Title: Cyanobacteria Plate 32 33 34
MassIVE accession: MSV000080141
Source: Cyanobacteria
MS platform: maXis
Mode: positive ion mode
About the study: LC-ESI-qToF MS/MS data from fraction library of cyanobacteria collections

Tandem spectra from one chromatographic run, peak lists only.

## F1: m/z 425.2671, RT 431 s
111.1176 18
133.0820 16
159.1187 20
280.7193 19
285.1790 18
314.7790 17
365.1927 67
384.1860 18
423.3083 23
425.2667 999

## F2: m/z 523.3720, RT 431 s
273.1802 999
274.1847 133
275.1866 65
327.2020 29
521.3519 37
523.3702 555

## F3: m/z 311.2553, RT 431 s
257.2047 83
273.1802 211
275.2018 93
275.6993 61
303.1856 54
304.1866 122
309.1309 54
311.2557 999

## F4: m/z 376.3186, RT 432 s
133.0858 110
151.0976 59
177.1129 37
178.1190 21
195.1230 548
196.1241 41
232.0812 30
374.3024 20
376.3196 999

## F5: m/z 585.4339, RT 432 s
273.1804 104
321.2006 26
337.1039 42
337.2717 21
339.2496 19
361.1501 15
373.2191 13
379.1595 13
582.3266 11
583.3620 13
585.4341 999

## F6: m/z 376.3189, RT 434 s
133.0856 175
147.1165 66
177.1085 117
195.1221 428
217.1501 55
287.2363 99
331.2172 78
374.3006 59
376.3173 999

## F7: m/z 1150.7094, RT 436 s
585.4217 33
780.4553 47
852.5212 38
954.5815 35
975.5840 21
1047.6462 50
1048.6359 89
1065.6414 28
1079.6465 26
1150.7103 999

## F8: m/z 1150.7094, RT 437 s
780.4748 25
852.5161 66
853.5277 30
975.5882 35
976.5820 39
1047.6377 66
1048.6407 62
1049.6630 49
1065.6581 25
1066.6635 43
1150.7111 999

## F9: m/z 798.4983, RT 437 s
234.1095 56
315.1658 70
339.2475 46
355.2750 52
363.1909 53
376.3130 41
460.2760 45
573.3954 63
798.4989 999

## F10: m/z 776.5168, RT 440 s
137.0940 78
168.1376 105
184.1306 125
194.1152 105
196.1332 999
197.1347 114
212.1286 101
214.1412 271
273.1857 122
274.1805 105
346.2650 64
355.2776 82
425.2269 54
581.3960 73
582.3896 56
773.5494 75
774.4354 128
776.5163 526

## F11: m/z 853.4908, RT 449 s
262.1736 85
317.1849 40
374.3080 29
392.3117 69
393.3181 46
481.3647 30
488.3187 35
493.2811 29
572.3297 44
725.3973 29
853.4922 999

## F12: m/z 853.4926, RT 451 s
115.0771 19
129.0915 8
263.1823 7
335.1931 11
392.3106 19
393.3158 12
481.3699 6
483.2990 6
497.2701 12
611.3386 9
725.3935 8
725.4137 7
833.5137 9
851.6887 6
853.4926 999
